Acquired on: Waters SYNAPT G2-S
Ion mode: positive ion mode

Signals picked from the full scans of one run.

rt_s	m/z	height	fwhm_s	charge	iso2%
1165	429.233	3.7e2	44	-	-
1165	282.906	3.6e2	63	-	-
1165	527.157	3.4e2	33	-	-
1165	397.797	3.4e2	89	-	-
1165	295.866	3.3e2	33	-	-
1165	323.831	3.3e2	106	-	-
1165	371.831	2.5e2	27	-	-
1165	270.903	2.5e2	36	-	-
1165	462.770	2.2e2	50	-	-
1165	280.865	1.6e2	28	-	-
1169	385.849	3.4e2	19	-	-
1169	350.828	3.1e2	41	-	-
1169	453.779	2.9e2	30	-	-
1169	151.922	2.9e2	54	-	-
1169	408.824	2.6e2	55	-	-
1169	471.793	1.8e2	44	-	-
1169	412.770	1.7e2	25	-	-
1169	456.759	1.2e2	39	-	-
1173	309.866	6.1e2	110	-	-
1173	318.855	4.8e2	51	-	-
1173	368.834	3.8e2	56	-	-
1173	316.869	3.1e2	93	-	-
1173	408.788	3.0e2	26	-	-
1173	501.761	2.7e2	140	-	-
1173	395.830	2.1e2	37	-	-
1173	414.839	1.9e2	37	-	-
1173	441.790	1.7e2	26	-	-
1173	401.791	1.7e2	33	-	-
1177	362.926	6.4e2	70	-	-
1177	434.742	2.6e2	28	-	-
1177	505.805	2.2e2	23	-	-
1177	405.847	2.2e2	81	-	-
1177	388.839	1.6e2	26	-	-
1181	335.862	8.3e2	37	-	-
1181	285.884	7.8e2	42	-	-
1181	158.964	4.1e2	63	-	-
1181	352.835	3.0e2	28	-	-
1181	242.925	2.7e2	30	-	-
1181	457.771	2.1e2	36	-	-
1181	471.759	1.9e2	88	-	-
1181	255.881	1.9e2	23	-	-
1181	394.802	1.7e2	33	-	-
1181	438.821	1.6e2	30	-	-
1184	429.240	5.0e2	66	-	-
1184	379.828	4.1e2	37	-	-
1184	341.840	3.7e2	21	-	-
1184	385.800	2.4e2	51	-	-
1184	417.778	2.3e2	39	-	-
1184	401.769	2.2e2	34	-	-
1184	382.863	2.2e2	49	-	-
1184	411.761	2.1e2	27	-	-
1184	234.863	1.8e2	62	-	-
1187	347.813	3.6e2	47	-	-
1187	224.914	3.5e2	35	-	-
1187	469.782	3.4e2	21	-	-
1187	381.077	2.2e2	27	-	-
1187	454.787	2.1e2	83	-	-
1187	435.789	2.1e2	86	-	-
1187	393.827	2.1e2	28	-	-
1187	263.871	2.0e2	18	-	-
1187	376.863	1.6e2	24	-	-
1191	392.816	7.7e2	114	-	-
1191	302.888	3.5e2	62	-	-
1191	214.917	2.9e2	15	-	-
1191	371.828	2.5e2	15	-	-
1191	283.888	1.4e2	37	-	-
1195	352.830	3.0e2	101	-	-
1195	362.921	3.0e2	46	-	-
1195	553.750	2.0e2	28	-	-
1195	491.781	1.2e2	21	-	-
1199	296.908	4.5e2	27	-	-
1199	318.861	4.1e2	24	-	-
1199	429.235	3.8e2	32	-	-
1199	408.828	3.2e2	27	-	-
1199	367.802	3.1e2	40	-	-
1199	424.787	3.1e2	24	-	-
1199	394.790	2.8e2	63	-	-
1199	408.799	2.7e2	31	-	-
1199	390.814	2.7e2	47	-	-
1199	355.066	2.2e2	31	-	-
1201	334.823	4.6e2	49	-	-
1201	297.835	3.9e2	45	-	-
1201	345.849	3.7e2	40	-	-
1201	347.856	2.5e2	36	-	-
1201	341.826	2.3e2	21	-	-
1201	246.888	1.9e2	24	-	-
1201	413.800	1.9e2	85	-	-
1201	460.807	1.7e2	39	-	-
1201	475.776	1.7e2	21	-	-
1201	414.835	1.6e2	29	-	-
1201	411.790	1.5e2	27	-	-
1205	365.825	2.7e2	17	-	-
1205	554.744	1.9e2	26	-	-
1205	382.830	1.9e2	29	-	-
1208	288.864	2.0e2	51	-	-
1208	281.099	1.9e2	59	-	-
1208	453.789	1.8e2	36	-	-
1208	315.846	1.6e2	21	-	-
1208	321.884	1.3e2	19	-	-
1212	357.846	5.6e2	65	-	-
1212	289.857	4.5e2	80	-	-
1212	376.849	3.1e2	29	-	-
1212	325.840	2.9e2	31	-	-
1212	397.789	2.4e2	38	-	-
1212	340.847	2.4e2	27	-	-
1212	411.803	2.3e2	21	-	-
1212	140.960	1.5e2	34	-	-
1212	234.868	1.4e2	26	-	-
1216	347.849	5.4e2	28	-	-
1216	335.856	4.3e2	41	-	-
1216	252.902	2.7e2	39	-	-
1216	418.877	2.7e2	64	-	-
1216	417.809	2.4e2	123	-	-
1216	425.834	2.2e2	37	-	-
1216	501.760	2.0e2	87	-	-
1216	457.762	2.0e2	24	-	-
1216	474.775	2.0e2	19	-	-
1216	390.821	1.9e2	44	-	-
1216	388.833	1.7e2	23	-	-
1216	415.802	1.7e2	37	-	-
1216	547.771	1.7e2	20	-	-
1220	396.791	6.6e2	38	-	-
1220	401.804	5.1e2	47	-	-
1220	262.861	4.8e2	31	-	-
1220	234.860	3.6e2	20	-	-
1220	275.890	3.3e2	74	-	-
1220	424.893	2.6e2	138	-	-
1220	336.864	2.5e2	21	-	-
1220	367.822	2.5e2	108	-	-
1220	479.748	2.3e2	88	-	-
1220	468.756	2.0e2	56	-	-
1220	524.750	1.9e2	21	-	-
1220	449.782	1.8e2	49	-	-
1220	379.791	1.8e2	56	-	-
1220	292.858	1.6e2	45	-	-
1224	302.078	5.0e2	31	-	-
1224	324.830	3.5e2	63	-	-
1224	317.820	3.1e2	49	-	-
1224	386.847	2.8e2	31	-	-
1224	319.846	2.5e2	49	-	-
1224	492.772	2.3e2	56	-	-
1224	350.821	2.1e2	53	-	-
1224	407.792	2.1e2	43	-	-
1224	326.861	1.9e2	75	-	-
1228	308.863	7.1e2	37	-	-
1228	304.890	3.4e2	34	-	-
1228	428.032	3.0e2	107	-	-
1228	387.803	2.5e2	121	-	-
1228	507.780	2.1e2	45	-	-
1228	485.780	2.1e2	31	-	-
1228	456.765	2.0e2	23	-	-
1228	429.767	1.9e2	51	-	-
1228	440.791	1.9e2	110	-	-
1228	247.895	1.9e2	33	-	-
1233	389.814	3.6e2	166	-	-
1233	549.734	2.0e2	28	-	-
1233	464.769	1.9e2	28	-	-
1236	286.920	4.3e2	69	-	-
1236	401.809	4.1e2	64	-	-
1236	552.755	2.8e2	23	-	-
1236	355.070	2.6e2	98	-	-
1236	365.112	2.6e2	28	-	-
1236	270.975	2.4e2	80	-	-
1236	376.842	2.2e2	15	-	-
1236	438.827	2.1e2	28	-	-
1236	474.768	2.0e2	44	-	-
1239	301.845	6.3e2	51	-	-
1239	313.882	5.8e2	20	-	-
1239	214.919	5.7e2	44	-	-
1239	195.915	5.1e2	24	-	-
1239	201.887	5.0e2	39	-	-
1239	425.787	2.3e2	52	-	-
1239	376.856	2.3e2	16	-	-
1239	172.862	2.2e2	51	-	-
1239	348.852	2.2e2	28	-	-
1239	507.754	2.1e2	28	-	-
1239	491.780	1.7e2	39	-	-
1244	297.838	3.6e2	31	-	-
1244	357.836	3.1e2	23	-	-
1244	295.831	2.2e2	24	-	-
1244	264.898	1.8e2	28	-	-
1244	363.789	1.6e2	28	-	-
1247	360.885	6.3e2	59	-	-
1247	262.863	6.1e2	24	-	-
1247	447.808	3.2e2	52	-	-
1247	411.793	3.2e2	33	-	-
1247	484.766	2.7e2	51	-	-
1247	309.852	2.6e2	36	-	-
1247	218.868	2.6e2	57	-	-
1247	464.778	2.4e2	20	-	-
1247	464.743	2.1e2	84	-	-
1247	385.810	2.1e2	62	-	-
1247	247.885	2.1e2	52	-	-
1247	553.750	2.0e2	23	-	-
1247	391.803	1.7e2	36	-	-
1247	471.790	1.6e2	56	-	-
1252	335.862	7.9e2	131	-	-
1252	367.834	7.5e2	137	-	-
1252	387.836	3.5e2	52	-	-
1252	308.860	3.2e2	44	-	-
